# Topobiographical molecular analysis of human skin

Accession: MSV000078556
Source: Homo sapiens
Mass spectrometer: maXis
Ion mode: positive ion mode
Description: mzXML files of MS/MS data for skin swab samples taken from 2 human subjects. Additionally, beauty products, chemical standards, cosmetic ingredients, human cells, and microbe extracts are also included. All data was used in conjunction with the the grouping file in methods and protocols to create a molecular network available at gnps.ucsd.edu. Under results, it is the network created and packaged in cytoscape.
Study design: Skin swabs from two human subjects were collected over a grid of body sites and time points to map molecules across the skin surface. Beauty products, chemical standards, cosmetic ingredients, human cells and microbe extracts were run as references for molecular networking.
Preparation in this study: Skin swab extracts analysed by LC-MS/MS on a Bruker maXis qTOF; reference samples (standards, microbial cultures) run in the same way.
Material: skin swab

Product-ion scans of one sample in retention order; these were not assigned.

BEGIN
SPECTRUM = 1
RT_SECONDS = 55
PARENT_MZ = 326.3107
Peak m/z,I(rel)
103.075,9
109.100,6
113.129,7
117.095,7
123.115,8
127.150,10
137.135,7
141.160,8
149.128,9
201.185,7
229.209,9
233.209,9
249.254,6
253.158,9
267.267,14
268.271,5
283.838,7
285.276,100
286.279,48
287.285,5
303.291,48
304.282,5
END

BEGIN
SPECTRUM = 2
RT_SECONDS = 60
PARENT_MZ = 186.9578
Peak m/z,I(rel)
91.054,9
100.929,9
115.052,12
116.049,7
116.967,6
117.055,11
118.064,22
125.098,6
132.055,6
142.065,24
143.071,21
144.081,22
145.931,7
146.060,100
147.062,12
155.069,6
160.070,7
160.985,8
163.940,8
163.963,7
170.060,14
174.073,6
END

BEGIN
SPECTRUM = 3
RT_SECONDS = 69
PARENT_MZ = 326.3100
Peak m/z,I(rel)
96.090,5
97.102,5
103.069,5
107.950,5
109.100,5
111.119,8
123.118,5
151.144,5
152.071,5
193.196,5
201.184,10
207.165,5
215.197,7
216.202,7
250.257,5
267.266,15
268.265,11
283.058,5
285.278,100
286.283,38
303.283,8
304.290,7
END

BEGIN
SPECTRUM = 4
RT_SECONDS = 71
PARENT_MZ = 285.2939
Peak m/z,I(rel)
93.067,30
97.064,51
103.074,100
104.069,28
105.075,26
111.081,47
117.090,42
121.099,40
130.136,33
137.143,27
139.149,27
145.120,27
149.129,30
153.127,58
159.136,51
163.143,31
183.095,28
187.166,58
188.171,27
201.182,69
205.183,36
265.249,40
END

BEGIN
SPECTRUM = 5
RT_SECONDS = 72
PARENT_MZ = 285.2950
Peak m/z,I(rel)
95.088,39
99.080,39
101.059,41
117.091,73
123.116,39
125.092,80
131.104,100
135.115,71
149.136,70
153.127,77
155.084,45
163.146,39
167.138,54
168.141,39
178.165,39
187.169,70
202.193,45
209.191,86
225.215,43
243.226,68
247.240,59
265.251,68
END

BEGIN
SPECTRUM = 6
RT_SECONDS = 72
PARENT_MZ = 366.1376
Peak m/z,I(rel)
111.077,18
112.087,19
117.088,17
121.099,18
136.076,21
143.071,22
185.004,17
188.073,23
205.099,14
249.120,21
285.277,18
319.152,32
320.165,17
359.252,18
366.137,100
END

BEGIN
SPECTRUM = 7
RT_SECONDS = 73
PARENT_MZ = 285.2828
Peak m/z,I(rel)
91.052,36
95.087,41
103.074,84
111.116,59
115.074,71
124.841,35
131.108,96
135.113,48
137.129,43
149.131,65
153.127,55
157.124,60
159.136,51
167.143,33
173.152,55
181.159,45
187.165,37
215.200,35
219.193,36
225.214,35
229.211,100
261.235,35
END

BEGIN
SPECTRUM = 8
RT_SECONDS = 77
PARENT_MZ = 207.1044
Peak m/z,I(rel)
115.053,11
117.057,9
118.064,14
130.065,7
142.064,6
143.071,8
144.079,7
146.059,31
147.062,6
159.089,8
170.060,3
188.069,100
189.073,20
205.091,3
END

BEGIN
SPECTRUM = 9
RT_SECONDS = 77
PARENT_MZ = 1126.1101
Peak m/z,I(rel)
118.065,9
143.072,8
145.078,9
146.058,37
159.090,8
188.069,100
205.097,79
206.096,10
236.148,10
249.064,8
475.044,8
677.969,8
757.565,11
857.938,8
922.011,18
923.007,22
924.025,5
953.047,8
1055.169,11
END

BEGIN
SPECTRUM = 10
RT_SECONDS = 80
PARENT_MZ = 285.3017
Peak m/z,I(rel)
95.086,42
103.073,98
104.080,36
107.082,65
109.099,98
117.090,60
121.099,53
123.932,44
125.094,37
131.107,71
135.117,100
136.123,40
137.131,68
149.130,61
153.126,37
165.164,40
181.154,39
199.160,37
233.212,37
243.229,42
247.241,63
265.252,68
END

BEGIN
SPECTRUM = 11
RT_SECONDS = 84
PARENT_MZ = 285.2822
Peak m/z,I(rel)
103.075,100
111.115,43
117.092,56
125.093,54
131.105,38
135.117,57
139.111,32
149.129,50
151.146,32
153.123,31
157.121,36
159.135,40
167.134,35
173.153,61
183.108,35
187.168,29
201.180,29
215.200,33
216.205,36
229.213,29
243.226,33
283.120,28
END

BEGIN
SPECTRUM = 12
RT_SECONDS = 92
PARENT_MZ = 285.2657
Peak m/z,I(rel)
95.089,41
101.059,32
103.073,93
107.085,51
111.080,49
115.036,32
117.089,63
123.116,32
125.097,90
135.117,36
139.110,71
149.130,81
153.122,38
163.147,48
173.156,100
177.169,33
181.161,44
191.163,32
205.206,34
212.119,32
229.215,33
243.233,51
END

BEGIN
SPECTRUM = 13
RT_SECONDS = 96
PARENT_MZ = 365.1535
Peak m/z,I(rel)
205.098,50
214.113,50
243.096,100
247.219,50
250.084,48
359.260,55
363.253,33
END

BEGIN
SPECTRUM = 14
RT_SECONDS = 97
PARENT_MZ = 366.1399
Peak m/z,I(rel)
111.070,96
136.072,100
143.104,91
167.073,83
183.095,91
189.162,87
197.022,87
252.072,83
285.267,87
313.115,100
326.091,96
END

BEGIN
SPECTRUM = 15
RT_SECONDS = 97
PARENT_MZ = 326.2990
Peak m/z,I(rel)
95.086,8
109.102,9
117.089,8
118.090,5
125.130,6
155.178,6
159.079,5
187.168,6
201.184,9
221.220,6
249.252,9
267.267,18
269.895,5
285.278,100
286.282,32
287.289,8
303.287,19
307.260,5
311.060,6
314.167,6
319.202,6
326.299,8
END

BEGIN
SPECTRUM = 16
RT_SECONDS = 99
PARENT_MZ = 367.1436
Peak m/z,I(rel)
105.032,6
137.057,7
235.983,6
243.107,9
244.106,6
251.152,7
309.162,6
319.067,7
351.047,6
365.136,100
367.147,15
END

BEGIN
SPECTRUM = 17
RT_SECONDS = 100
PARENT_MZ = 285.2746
Peak m/z,I(rel)
96.085,7
103.076,18
109.035,7
111.078,22
111.110,8
131.105,11
137.133,8
155.079,7
155.102,8
159.137,11
167.140,28
173.153,14
174.152,8
187.171,8
223.201,8
230.023,8
244.230,7
247.227,11
261.245,12
265.254,7
283.152,7
285.277,100
END

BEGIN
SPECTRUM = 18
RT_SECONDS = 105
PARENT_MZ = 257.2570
Peak m/z,I(rel)
97.101,74
101.057,45
103.073,100
117.090,40
118.056,43
121.099,40
131.103,42
140.114,40
149.130,42
153.125,45
159.138,40
163.078,81
167.140,51
173.151,62
181.053,42
184.049,45
187.173,94
198.115,43
201.183,66
219.212,75
232.105,43
232.942,47
END

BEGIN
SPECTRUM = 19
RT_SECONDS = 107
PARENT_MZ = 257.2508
Peak m/z,I(rel)
103.075,82
111.116,47
115.071,75
116.952,47
117.090,92
121.099,100
124.118,55
131.107,78
135.117,76
153.167,49
155.111,47
159.135,84
163.078,49
163.144,88
164.075,49
167.142,65
173.150,47
181.157,63
187.168,65
201.185,75
215.201,88
219.211,49
END

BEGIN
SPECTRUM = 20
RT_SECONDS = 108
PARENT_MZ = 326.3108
Peak m/z,I(rel)
83.059,3
103.076,7
109.103,3
111.113,4
123.115,5
131.104,6
138.993,4
160.146,4
163.154,4
186.074,4
201.182,5
223.095,4
227.209,3
229.211,5
233.206,7
267.267,15
281.125,3
285.277,100
286.280,26
287.283,4
303.285,16
304.292,5
END

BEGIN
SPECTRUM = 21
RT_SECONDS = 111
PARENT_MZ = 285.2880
Peak m/z,I(rel)
95.087,63
97.103,51
101.060,47
103.075,72
107.088,75
117.089,97
121.101,87
125.095,72
131.107,97
139.111,72
149.132,89
153.124,59
159.133,61
163.148,100
173.152,71
187.166,46
201.181,66
215.202,54
219.190,42
229.215,88
243.230,59
283.155,54
END

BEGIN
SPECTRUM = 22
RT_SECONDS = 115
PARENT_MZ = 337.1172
Peak m/z,I(rel)
102.050,42
129.056,56
170.051,42
207.107,47
217.064,44
223.089,42
253.093,42
259.042,49
265.037,53
317.279,53
335.055,47
335.132,76
335.165,100
END

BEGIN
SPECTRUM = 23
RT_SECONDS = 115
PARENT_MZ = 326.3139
Peak m/z,I(rel)
109.098,6
110.065,5
113.070,6
120.080,6
125.132,5
129.070,6
149.131,5
163.146,9
182.101,6
185.107,7
199.160,6
201.184,6
229.216,6
247.237,6
249.256,14
250.260,6
265.254,6
267.264,17
285.277,100
286.278,22
287.279,10
303.287,22
END

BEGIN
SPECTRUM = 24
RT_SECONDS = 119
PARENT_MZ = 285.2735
Peak m/z,I(rel)
103.074,32
111.116,11
116.070,11
117.090,24
123.115,12
125.093,10
125.132,12
131.104,10
135.118,11
145.122,7
153.122,9
159.138,11
171.103,9
173.151,13
201.186,9
209.181,7
215.202,14
229.210,13
243.232,8
247.235,13
283.152,10
285.277,100
END

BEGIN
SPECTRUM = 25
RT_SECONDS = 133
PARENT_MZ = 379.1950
Peak m/z,I(rel)
110.073,8
117.090,8
118.064,8
137.068,9
161.083,7
167.979,8
176.104,8
187.150,12
195.084,10
214.063,8
215.132,7
233.071,9
263.144,8
285.062,8
310.107,8
311.175,8
319.136,9
319.176,9
324.674,8
355.242,8
371.852,9
379.191,100
END

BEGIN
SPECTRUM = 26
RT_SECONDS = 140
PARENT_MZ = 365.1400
Peak m/z,I(rel)
118.067,58
120.080,94
148.050,58
151.099,85
173.057,58
173.125,58
186.995,67
193.015,58
200.106,64
207.112,58
212.015,67
241.130,64
243.096,61
247.169,58
248.103,48
264.064,58
327.025,58
337.169,100
340.048,61
341.065,61
351.151,58
END

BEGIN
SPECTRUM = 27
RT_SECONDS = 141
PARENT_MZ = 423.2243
Peak m/z,I(rel)
120.078,56
132.101,67
149.058,53
173.125,53
189.086,56
202.026,58
227.000,61
237.106,56
254.150,64
261.126,56
264.161,69
266.110,61
295.163,100
315.681,58
322.186,69
338.192,56
356.150,61
379.258,61
380.230,56
382.743,61
396.790,56
413.185,69
END

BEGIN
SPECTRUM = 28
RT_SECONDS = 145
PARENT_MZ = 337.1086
Peak m/z,I(rel)
91.054,81
118.064,73
120.082,100
138.986,92
143.064,96
143.113,77
171.108,85
205.104,81
207.105,81
234.160,77
241.065,96
265.144,88
275.262,81
319.227,81
327.165,73
335.147,62
END

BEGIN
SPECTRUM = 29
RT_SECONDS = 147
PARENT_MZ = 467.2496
Peak m/z,I(rel)
120.082,16
147.079,8
148.057,9
173.055,8
181.051,7
181.080,7
196.085,8
209.077,9
283.111,7
286.147,7
295.163,8
361.070,9
414.965,8
433.531,7
440.881,9
454.845,7
459.709,9
460.285,13
464.076,7
464.256,8
465.194,7
467.246,100
END

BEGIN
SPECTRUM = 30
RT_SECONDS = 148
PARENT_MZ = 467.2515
Peak m/z,I(rel)
128.033,56
130.063,56
159.089,59
178.914,62
184.105,71
185.132,85
200.008,56
261.143,62
265.138,56
268.157,56
272.105,59
281.135,100
294.129,65
314.855,85
334.157,59
338.181,56
358.687,76
372.140,62
392.946,82
423.211,74
443.239,68
456.535,65
END
